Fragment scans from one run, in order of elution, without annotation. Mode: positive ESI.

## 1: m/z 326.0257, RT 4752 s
M/Z | Abund
---: | ---:
266.0302 | 999
308.2481 | 417
267.0505 | 334
307.2384 | 210
309.2191 | 137
265.1962 | 102
284.1822 | 80
181.1347 | 66
268.2282 | 60
238.2884 | 47
263.2693 | 42
289.3100 | 40
252.2241 | 38
251.2476 | 37
109.1313 | 36
123.0355 | 36
290.2677 | 35
253.2215 | 35
291.2577 | 33
298.3221 | 31
279.3349 | 30
233.2358 | 27
182.0335 | 24
240.0806 | 23
244.0479 | 21
207.1799 | 21
97.0644 | 21

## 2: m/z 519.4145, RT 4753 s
M/Z | Abund
---: | ---:
501.4919 | 999
459.2881 | 443
461.2632 | 337
502.4564 | 216
460.3194 | 157
434.9801 | 112
431.2886 | 108
445.3456 | 103
434.2480 | 86
457.4199 | 86
462.3353 | 85
477.5251 | 83
484.5490 | 72
483.5314 | 68
437.2847 | 67
347.2393 | 67
475.4484 | 66
179.0519 | 58
387.3285 | 56
425.2922 | 56
510.3631 | 50
363.4368 | 49
350.1490 | 49
371.3510 | 46
473.5508 | 45
503.3829 | 45
265.2739 | 44
351.3193 | 43
453.5547 | 42
432.4052 | 41
283.2015 | 41
417.4113 | 41
413.6577 | 38
456.2675 | 38
123.1020 | 37
405.3444 | 36

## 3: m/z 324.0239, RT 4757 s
M/Z | Abund
---: | ---:
306.1959 | 999
264.0114 | 949
305.2032 | 679
264.9935 | 505
179.0871 | 263
307.1675 | 241
266.0565 | 232
263.0916 | 227
280.2009 | 147
267.1012 | 145
179.9797 | 124
239.0975 | 122
288.2560 | 111
123.1040 | 91
282.2857 | 89
268.2770 | 89
295.2069 | 84
281.1195 | 81
262.1931 | 78
193.1483 | 74
279.1745 | 74
278.2178 | 70
289.3583 | 68
235.1680 | 68
261.2873 | 66
250.0956 | 63
186.2116 | 60
252.3044 | 59
208.9785 | 55
137.1447 | 55
296.2484 | 53
178.2193 | 51
234.2084 | 51
238.1253 | 44
223.1223 | 44
165.0572 | 43

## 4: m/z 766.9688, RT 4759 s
M/Z | Abund
---: | ---:
184.0732 | 999
708.9177 | 854
514.8892 | 538
146.9818 | 371
542.8836 | 285
532.8981 | 243
540.8845 | 235
622.8049 | 208
164.0079 | 182
625.5115 | 170
516.9033 | 154
558.9512 | 145
448.8027 | 120
707.5051 | 116
120.9654 | 113
603.5312 | 112
430.7935 | 111
109.1011 | 82
133.0844 | 71
110.9817 | 54
506.9008 | 54
708.6185 | 52
481.8175 | 52
106.9508 | 52
281.9292 | 48
285.2854 | 47
121.8568 | 47
657.9537 | 46
657.9076 | 45
435.0471 | 43

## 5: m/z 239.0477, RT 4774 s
M/Z | Abund
---: | ---:
196.0397 | 999
179.0270 | 506
197.0408 | 459
195.0362 | 417
116.9680 | 403
138.0005 | 286
180.9950 | 217
117.9713 | 190
162.0006 | 165
182.1542 | 95
196.1700 | 37
222.1850 | 31
134.9788 | 29
221.2021 | 25
156.0110 | 24
180.0117 | 21

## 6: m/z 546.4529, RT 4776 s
M/Z | Abund
---: | ---:
529.4769 | 999
447.3660 | 426
528.5421 | 415
461.1317 | 176
488.3918 | 156
486.3977 | 138
489.3630 | 128
487.4448 | 106
527.8995 | 104
511.3656 | 89
465.2007 | 84
485.6514 | 84
503.4078 | 80
462.2155 | 71
459.4688 | 48
490.5687 | 48
428.3411 | 48
501.4824 | 46
427.4384 | 42
469.5291 | 41
472.6978 | 41
510.4873 | 40
336.3782 | 39
387.9117 | 37
475.4997 | 36
401.3026 | 36
502.2969 | 36
530.5344 | 36
374.3648 | 34
432.3369 | 33
496.1045 | 32
252.1147 | 32
505.1742 | 32
515.1182 | 32
425.7778 | 32
491.4333 | 30

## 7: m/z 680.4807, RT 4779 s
M/Z | Abund
---: | ---:
662.4855 | 999
663.4988 | 474
624.3965 | 288
595.3604 | 286
621.2360 | 270
620.2952 | 262
622.3687 | 245
623.1267 | 239
645.5055 | 142
598.1733 | 85
596.2630 | 83
606.3603 | 78
634.9172 | 73
513.2042 | 69
637.5390 | 66
599.2128 | 66
618.7960 | 61
535.3089 | 60
636.8416 | 58
644.7047 | 58
576.3833 | 56
499.3044 | 54
382.7057 | 54
603.4349 | 53
469.2167 | 49
427.0868 | 49
486.1917 | 48
453.1918 | 46
396.9779 | 46
610.6278 | 45
648.5358 | 44
664.4805 | 44
592.7513 | 43
541.1875 | 43
476.4995 | 43
496.4579 | 42

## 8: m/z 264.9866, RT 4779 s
M/Z | Abund
---: | ---:
222.9769 | 999
264.9870 | 770
223.9783 | 346
221.9929 | 81
224.9791 | 62
247.9724 | 30
247.2423 | 27

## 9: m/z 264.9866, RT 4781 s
M/Z | Abund
---: | ---:
247.2052 | 999
205.1109 | 128
248.2101 | 100
223.1479 | 70
207.1785 | 69
81.1021 | 68
177.1952 | 64
149.1256 | 64
165.2147 | 58
95.0808 | 55
191.1468 | 52
237.2798 | 52
181.0934 | 50
151.1608 | 48
111.1216 | 47
123.1183 | 45
222.2557 | 44
229.1672 | 44
135.1470 | 43
219.2668 | 41
109.1149 | 38
208.0670 | 36
139.0554 | 36
193.1741 | 34
137.1115 | 34
163.2037 | 32
155.1290 | 31
183.1358 | 31
104.9223 | 26
167.1234 | 26
121.0021 | 24
127.1078 | 24
153.0863 | 22

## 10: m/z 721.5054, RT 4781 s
M/Z | Abund
---: | ---:
184.0733 | 999
185.0772 | 107
400.9952 | 63
709.1636 | 41
488.4383 | 40
322.3634 | 37
585.9109 | 36
630.3968 | 36
447.3915 | 35
613.7377 | 34
164.2006 | 34
227.9221 | 33
461.5271 | 32

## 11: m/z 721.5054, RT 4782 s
M/Z | Abund
---: | ---:
703.8049 | 999
661.4535 | 843
702.9230 | 752
663.5553 | 630
704.6183 | 417
184.1159 | 409
685.6839 | 246
662.4691 | 243
636.1220 | 230
639.3636 | 201
591.5511 | 193
580.6576 | 170
637.1659 | 159
469.2607 | 149
712.4486 | 144
713.4390 | 135
659.7100 | 132
597.5978 | 132
603.7460 | 127
640.2819 | 111
665.4556 | 108
705.5256 | 106
519.4922 | 104
575.7177 | 102
489.4440 | 100
617.5328 | 99
593.7173 | 96
544.5080 | 96
485.4978 | 95
621.7422 | 91
551.4169 | 91
647.4085 | 90
664.4904 | 90
464.3586 | 89
493.4566 | 89
684.5708 | 86

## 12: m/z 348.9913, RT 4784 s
M/Z | Abund
---: | ---:
331.2618 | 999
289.1268 | 344
291.1641 | 319
267.0980 | 275
307.2438 | 162
247.1490 | 137
303.3092 | 135
305.1105 | 129
285.3246 | 117
232.9832 | 112
332.3468 | 103
189.1255 | 91
261.2068 | 85
197.1433 | 83
181.1662 | 81
195.2220 | 77
340.1980 | 74
186.9262 | 73
235.1405 | 73
308.2669 | 69
273.0748 | 68
179.0915 | 64
237.2014 | 63
243.1055 | 60
321.3460 | 59
151.1364 | 56
123.0792 | 54
313.3732 | 53
148.9568 | 52
269.1594 | 52
185.0045 | 47
169.0159 | 46
211.0576 | 46
287.2792 | 43
290.2809 | 42
231.1928 | 42

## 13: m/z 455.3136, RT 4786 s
M/Z | Abund
---: | ---:
437.3477 | 999
395.3138 | 443
397.2583 | 321
438.2587 | 290
371.1287 | 289
315.2226 | 260
381.2898 | 250
325.2346 | 244
419.4262 | 227
367.2488 | 226
396.0760 | 184
373.0685 | 175
329.1989 | 160
370.0618 | 149
359.1273 | 145
267.0646 | 125
273.1108 | 123
307.1957 | 113
413.3250 | 110
209.0423 | 110
377.2509 | 97
411.2003 | 96
281.1574 | 96
393.4653 | 91
374.1190 | 82
210.9898 | 81
323.2062 | 72
219.1719 | 68
398.0291 | 68
213.0916 | 67
359.9594 | 67
223.0605 | 67
423.3082 | 65
283.2869 | 64
265.1654 | 64
353.1827 | 61

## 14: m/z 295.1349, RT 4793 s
M/Z | Abund
---: | ---:
179.0273 | 999
277.2112 | 401
207.0988 | 396
138.0003 | 372
277.1391 | 340
178.9733 | 253
162.0004 | 204
237.0574 | 173
116.9682 | 171
235.1382 | 159
181.0839 | 155
277.0699 | 154
193.0303 | 153
123.0803 | 142
237.1102 | 127
237.0217 | 125
259.2104 | 122
137.0971 | 116
193.9210 | 113
155.8096 | 103
162.9657 | 98
144.8659 | 93
261.9539 | 89

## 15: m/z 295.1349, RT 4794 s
M/Z | Abund
---: | ---:
277.2220 | 999
237.1842 | 272
235.1508 | 209
179.0932 | 150
259.2445 | 147
278.2094 | 100
207.1658 | 93
221.2213 | 85
249.2338 | 82
252.2453 | 75
253.1451 | 66
123.1261 | 59
177.2055 | 55
109.1176 | 47
267.2401 | 47
181.1658 | 44
96.9979 | 41
151.1683 | 40
239.2632 | 39
236.1794 | 37
149.1846 | 37
191.1345 | 32
137.0884 | 32
111.0635 | 28
193.1280 | 28
205.1626 | 28
211.0787 | 27
219.1175 | 26
180.1103 | 26
254.1017 | 26
125.0798 | 26
223.2607 | 25
167.2035 | 24
159.1617 | 22

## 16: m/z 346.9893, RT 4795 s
M/Z | Abund
---: | ---:
329.2330 | 999
287.0050 | 410
289.1579 | 317
330.3442 | 240
304.9762 | 213
265.0489 | 184
259.1292 | 174
303.2742 | 113
187.0763 | 108
319.3477 | 103
235.1302 | 86
301.3578 | 81
285.2266 | 75
175.0463 | 72
191.1337 | 72
169.1835 | 67
204.1523 | 65
231.1364 | 60
273.2546 | 60
249.1626 | 58
262.0692 | 53
145.0982 | 51
243.0959 | 51
151.0981 | 47
290.0688 | 46
272.2633 | 46
221.0942 | 45
111.0883 | 44
136.9449 | 44
264.3227 | 41
239.0527 | 41
211.0591 | 40
311.0696 | 40
162.9239 | 39
291.0380 | 37
207.0927 | 35

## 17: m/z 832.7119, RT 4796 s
M/Z | Abund
---: | ---:
184.0308 | 999
773.7043 | 263
814.7384 | 230
747.5381 | 186
772.9432 | 150
355.1665 | 138
774.6990 | 105
751.0743 | 81
745.4857 | 80
815.8882 | 80
561.6635 | 78
775.4255 | 65
575.4724 | 64
797.7181 | 51
649.6939 | 50
547.7102 | 49
577.2867 | 46
770.7693 | 45
706.7573 | 40
788.7422 | 40
535.5417 | 36
576.2605 | 36
356.1521 | 34
658.4518 | 32
578.4948 | 31
758.7144 | 29
669.5117 | 29
757.4981 | 28
671.0103 | 28
469.3532 | 28
716.3178 | 27
787.1306 | 27
574.6496 | 26
689.7406 | 26
717.5440 | 26
385.3180 | 26

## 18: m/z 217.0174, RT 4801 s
M/Z | Abund
---: | ---:
157.0391 | 999
199.0271 | 595
173.1012 | 460
155.0767 | 276
175.1071 | 233
189.1972 | 102
157.9711 | 88
59.0073 | 86
176.0578 | 53
135.0239 | 50
128.9719 | 38
83.0826 | 33
114.1115 | 32
115.0123 | 30
180.9976 | 28
161.0706 | 24
141.0011 | 23
156.0840 | 22
95.0353 | 21

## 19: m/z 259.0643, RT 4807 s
M/Z | Abund
---: | ---:
217.0795 | 999
241.2589 | 613
199.1304 | 436
157.0962 | 314
242.1589 | 300
176.9638 | 276
240.2140 | 224
159.1127 | 209
174.0157 | 181
201.0104 | 165
215.0141 | 114
231.2824 | 90
138.0850 | 79
135.0022 | 77
147.1007 | 76
171.1683 | 76
196.1380 | 74
229.2678 | 65
149.1905 | 60
198.1171 | 59
123.1079 | 54
175.1468 | 52
223.1744 | 52
199.9352 | 47
145.0671 | 46
180.9687 | 36
222.1623 | 33
82.0247 | 31
205.2073 | 31
195.2499 | 30
139.0911 | 26
186.1627 | 26
127.1274 | 26
202.2278 | 25
203.2133 | 24
213.1405 | 23

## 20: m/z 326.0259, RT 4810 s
M/Z | Abund
---: | ---:
266.9898 | 999
266.0063 | 402
224.9793 | 345
223.9785 | 70
222.9939 | 37
265.0053 | 22

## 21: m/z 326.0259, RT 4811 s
M/Z | Abund
---: | ---:
265.9648 | 999
308.2077 | 477
266.9516 | 351
307.1832 | 266
265.2190 | 209
309.1463 | 106
268.1396 | 72
233.0960 | 56
181.0742 | 48
291.1930 | 44
282.1181 | 43
284.1494 | 43
182.0283 | 42
238.1128 | 40
211.1832 | 38
251.1069 | 38
279.2014 | 35
290.2712 | 34
281.2171 | 32
280.3463 | 32
237.1330 | 31
151.0580 | 28
263.2690 | 27
193.0318 | 27
262.1681 | 25
243.9924 | 25
240.9827 | 23
191.0842 | 23
248.1655 | 23
283.2370 | 21
264.2684 | 21
222.2711 | 20
205.1439 | 20

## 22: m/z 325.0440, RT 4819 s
M/Z | Abund
---: | ---:
265.0210 | 999
307.2065 | 756
265.9860 | 287
267.1757 | 236
306.2500 | 150
283.1262 | 145
181.0171 | 119
308.2366 | 84
251.1925 | 81
279.2117 | 76
237.0548 | 72
193.1031 | 65
247.1767 | 53
264.1889 | 42
243.1322 | 41
263.1786 | 39
207.1057 | 38
177.1702 | 37
211.1108 | 36
209.1248 | 34
261.2538 | 33
165.1451 | 32
109.0561 | 32
167.0973 | 29
179.9973 | 29
281.2630 | 27
278.2792 | 25
136.9900 | 25
253.1387 | 25
179.1032 | 24
227.1549 | 24
141.0898 | 24
123.1191 | 24
316.1782 | 23
239.1145 | 22
185.0954 | 21

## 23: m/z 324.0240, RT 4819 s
M/Z | Abund
---: | ---:
264.9872 | 999
222.9768 | 421
264.0034 | 398
238.9999 | 33

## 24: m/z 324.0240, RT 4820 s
M/Z | Abund
---: | ---:
306.1764 | 999
264.0531 | 959
264.9933 | 759
305.1753 | 682
307.2070 | 406
265.9714 | 295
263.1133 | 246
179.9977 | 195
235.1624 | 157
281.1928 | 144
282.2744 | 136
296.2927 | 132
178.9660 | 121
280.2724 | 109
288.3489 | 107
239.2134 | 106
278.2203 | 105
195.1415 | 91
261.1603 | 90
277.2122 | 84
279.1177 | 80
289.2536 | 75
262.2956 | 74
137.1570 | 62
267.0745 | 58
253.1757 | 56
165.0108 | 50
197.2246 | 50
243.0897 | 48
242.2111 | 48
250.2194 | 47
199.1821 | 46
138.9742 | 45
163.0648 | 44
196.1918 | 44
292.2775 | 44

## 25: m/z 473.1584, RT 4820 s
M/Z | Abund
---: | ---:
417.2194 | 999
195.0363 | 862
237.0832 | 508
361.1577 | 394
103.0746 | 102
104.9919 | 93
116.9678 | 71
209.0789 | 44
151.8813 | 42
164.9397 | 41
444.5231 | 41
281.0690 | 41
239.0008 | 40
138.0911 | 38
200.9381 | 37
160.1636 | 36
90.9596 | 36
340.7044 | 36
99.0342 | 35
269.0378 | 35

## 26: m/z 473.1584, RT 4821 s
M/Z | Abund
---: | ---:
237.0052 | 999
417.2479 | 702
455.3928 | 257
415.1417 | 137
454.3727 | 102
413.3286 | 98
456.2319 | 92
389.1105 | 66
391.1316 | 65
195.0015 | 64
385.3055 | 62
429.2070 | 56
431.2652 | 56
341.2173 | 54
388.0868 | 43
325.2466 | 42
437.2143 | 40
361.2850 | 37
399.2452 | 36
416.0736 | 33
267.1475 | 27
279.1177 | 23
269.1854 | 21
315.1691 | 21
386.2529 | 20

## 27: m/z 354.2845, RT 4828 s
M/Z | Abund
---: | ---:
103.0080 | 999
175.0442 | 659
337.1804 | 392
336.2287 | 308
294.1757 | 56
296.1689 | 55
267.0698 | 38
295.2161 | 37
309.7899 | 30
310.8848 | 26
183.0005 | 22
123.0132 | 21
293.1884 | 21

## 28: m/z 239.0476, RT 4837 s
M/Z | Abund
---: | ---:
196.0397 | 999
116.9680 | 833
138.0006 | 586
197.0410 | 582
179.0271 | 448
195.0363 | 394
117.9713 | 377
180.9951 | 346
162.0005 | 263
182.1542 | 166
222.1857 | 58
196.1692 | 58
134.9788 | 56
156.0110 | 56
138.9847 | 55
180.0110 | 48
164.1428 | 35
221.2014 | 32
98.0962 | 31
124.1123 | 29
139.1121 | 29
125.0963 | 28
118.9748 | 24
120.9733 | 21

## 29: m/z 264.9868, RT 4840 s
M/Z | Abund
---: | ---:
222.9769 | 999
264.9870 | 796
223.9784 | 344
221.9928 | 87
224.9792 | 63
247.9720 | 30
247.2422 | 29

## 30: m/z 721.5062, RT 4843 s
M/Z | Abund
---: | ---:
703.7686 | 999
661.6387 | 891
704.5981 | 528
663.5031 | 435
184.0063 | 425
703.0054 | 343
597.5278 | 298
636.9827 | 289
677.5451 | 246
635.9499 | 231
639.3093 | 196
640.3699 | 196
685.6130 | 191
633.1884 | 181
664.3907 | 165
591.4476 | 162
615.3063 | 154
485.4710 | 154
660.9234 | 152
557.1066 | 148
559.4425 | 146
665.5544 | 146
606.5412 | 144
679.4760 | 125
618.3121 | 124
705.4991 | 121
580.5839 | 117
391.2423 | 114
437.3288 | 110
645.7392 | 107
589.5389 | 103
622.1427 | 101
662.5312 | 98
676.2448 | 96
533.4040 | 95
377.3397 | 93

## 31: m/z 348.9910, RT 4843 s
M/Z | Abund
---: | ---:
288.9817 | 999
184.9854 | 870
104.9922 | 571
123.0809 | 293
194.9743 | 290
193.0859 | 238
179.0298 | 238
274.7309 | 226

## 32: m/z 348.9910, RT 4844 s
M/Z | Abund
---: | ---:
331.3023 | 999
289.0806 | 350
291.1851 | 270
307.1653 | 201
332.3589 | 163
330.4102 | 137
267.0453 | 135
313.2960 | 126
340.8002 | 109
290.2489 | 104
261.1884 | 89
305.1942 | 86
247.2526 | 86
303.3251 | 85
285.1740 | 75
233.1602 | 72
187.0318 | 68
193.0622 | 67
123.0761 | 66
195.1550 | 55
174.1733 | 49
205.2155 | 48
229.2224 | 47
225.2085 | 43
263.0994 | 42
321.1395 | 42
253.1489 | 42
251.1990 | 41
109.0555 | 40
235.1372 | 40
179.1064 | 40
273.2043 | 38
119.0412 | 38
308.2753 | 37
97.1219 | 36
151.0760 | 36

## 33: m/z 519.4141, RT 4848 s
M/Z | Abund
---: | ---:
501.5158 | 999
459.3494 | 489
461.3476 | 416
475.3807 | 165
434.2228 | 146
483.5140 | 139
502.4549 | 116
435.1327 | 113
445.4325 | 100
431.4992 | 93
387.3704 | 87
460.2656 | 86
510.8546 | 81
437.2881 | 77
457.4730 | 76
311.2141 | 71
443.5303 | 62
253.1627 | 62
462.3830 | 61
325.2328 | 57
389.2668 | 53
476.5241 | 49
449.4077 | 47
477.3698 | 45
376.3498 | 43
436.1397 | 42
400.8905 | 40
371.3098 | 39
447.5238 | 38
367.3466 | 37
452.9007 | 37
405.4753 | 36
339.2419 | 36
195.1556 | 35
333.3098 | 35
433.4106 | 35

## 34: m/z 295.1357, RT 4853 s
M/Z | Abund
---: | ---:
277.2520 | 999
237.1378 | 395
235.0990 | 292
179.0732 | 188
278.1111 | 132
253.2933 | 122
221.1720 | 115
259.2997 | 110
249.2125 | 81
209.0414 | 77
123.0894 | 66
183.1817 | 60
193.1742 | 59
267.2617 | 57
137.1299 | 57
251.2928 | 56
207.1370 | 47
181.1496 | 45
239.1666 | 41
99.0809 | 40
151.1444 | 40
156.9470 | 34
182.0846 | 32
139.0887 | 29
113.1138 | 27
231.2270 | 25
109.0771 | 24
154.1475 | 24
198.8130 | 24
189.1737 | 23
197.1380 | 22
149.1527 | 22
95.0844 | 21
178.0757 | 21
203.1404 | 21
163.1896 | 21

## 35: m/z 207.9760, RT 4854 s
M/Z | Abund
---: | ---:
191.0700 | 999
190.0068 | 933
180.2106 | 698
151.1114 | 553
166.0331 | 488
166.9850 | 451
138.1302 | 432
150.0278 | 364
179.0305 | 355
125.1121 | 286
163.0868 | 254
189.1812 | 195
148.0149 | 188
165.1008 | 170
98.0897 | 162
147.0402 | 159
136.0327 | 146
192.9452 | 128
162.2024 | 97
160.1116 | 72
146.0644 | 68
173.0998 | 57
120.0658 | 41
137.1174 | 36
96.1220 | 27
164.0682 | 23

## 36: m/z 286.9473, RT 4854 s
M/Z | Abund
---: | ---:
104.9921 | 999
177.0676 | 266
205.0433 | 30
160.9765 | 28
208.0300 | 26
224.9660 | 23
283.9583 | 22
225.2240 | 22
204.8628 | 21

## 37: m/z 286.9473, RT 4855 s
M/Z | Abund
---: | ---:
105.0247 | 999
269.2511 | 603
227.1429 | 243
205.1232 | 199
245.1306 | 179
228.9306 | 172
213.1985 | 168
270.2014 | 152
177.0500 | 136
268.3283 | 121
231.2482 | 81
185.0945 | 78
122.9955 | 78
244.1075 | 71
256.2245 | 66
171.0243 | 57
226.0382 | 57
155.0665 | 54
241.2132 | 54
137.1117 | 51
133.1153 | 47
255.1835 | 47
156.9908 | 47
199.1468 | 45
203.2586 | 44
251.1695 | 41
187.1182 | 40
159.1343 | 40
240.2052 | 37
82.9313 | 36
259.2380 | 34
217.2641 | 34
153.1836 | 32
183.2107 | 31
189.2133 | 29
212.0578 | 29

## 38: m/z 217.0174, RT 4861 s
M/Z | Abund
---: | ---:
157.0410 | 999
173.0993 | 544
199.1005 | 479
155.0693 | 414
175.1626 | 127
176.0491 | 107
158.1319 | 95
198.1469 | 53
129.1333 | 51
174.1994 | 42
115.0429 | 39
161.0114 | 38
182.0423 | 35
111.0010 | 34
137.0859 | 23
200.1955 | 21

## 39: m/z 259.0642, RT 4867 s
M/Z | Abund
---: | ---:
217.0182 | 999
241.1443 | 763
242.1449 | 359
199.1086 | 347
215.1531 | 260
156.9527 | 176
240.1947 | 168
231.1636 | 166
177.0426 | 150
214.1982 | 140
223.1125 | 140
198.1882 | 139
173.0023 | 120
200.1594 | 118
203.1823 | 118
185.1888 | 100
151.0228 | 78
143.0946 | 78
216.1658 | 71
152.1100 | 67
171.0390 | 66
165.0734 | 62
212.1672 | 60
187.2184 | 57
159.0585 | 56
202.0747 | 52
213.0309 | 49
179.1631 | 47
123.0314 | 46
189.1728 | 44
101.0747 | 40
228.1825 | 39
146.0771 | 39
174.0508 | 37
121.0529 | 34
142.0814 | 30

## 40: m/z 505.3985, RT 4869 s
M/Z | Abund
---: | ---:
487.4597 | 999
488.4347 | 300
496.8637 | 297
445.3506 | 246
447.3882 | 159
469.4987 | 142
423.3014 | 124
417.2846 | 98
497.5102 | 88
421.0969 | 82
446.2488 | 73
463.3731 | 73
459.4089 | 72
443.4301 | 65
403.2463 | 59
431.3833 | 49
291.2286 | 48
448.2334 | 46
477.9969 | 44
237.2234 | 42
429.4074 | 42
420.2018 | 38
309.2951 | 38
461.3777 | 37
389.2538 | 36
418.3450 | 35
281.2016 | 35
235.2057 | 35
407.3709 | 34
263.1960 | 34
179.0851 | 33
239.2830 | 33
391.2632 | 33
221.1375 | 32
341.1824 | 29
455.4358 | 29

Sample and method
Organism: Homo sapiens
Mass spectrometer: LTQ Orbitrap Velos
Study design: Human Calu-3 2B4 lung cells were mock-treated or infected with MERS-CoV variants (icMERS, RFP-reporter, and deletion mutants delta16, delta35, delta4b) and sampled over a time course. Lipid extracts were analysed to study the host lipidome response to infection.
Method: lipidomics, positive mode
Time: 3 hours
Material: Calu-3 2B4 cells
Treatment: icMERS-CoV infection
Project: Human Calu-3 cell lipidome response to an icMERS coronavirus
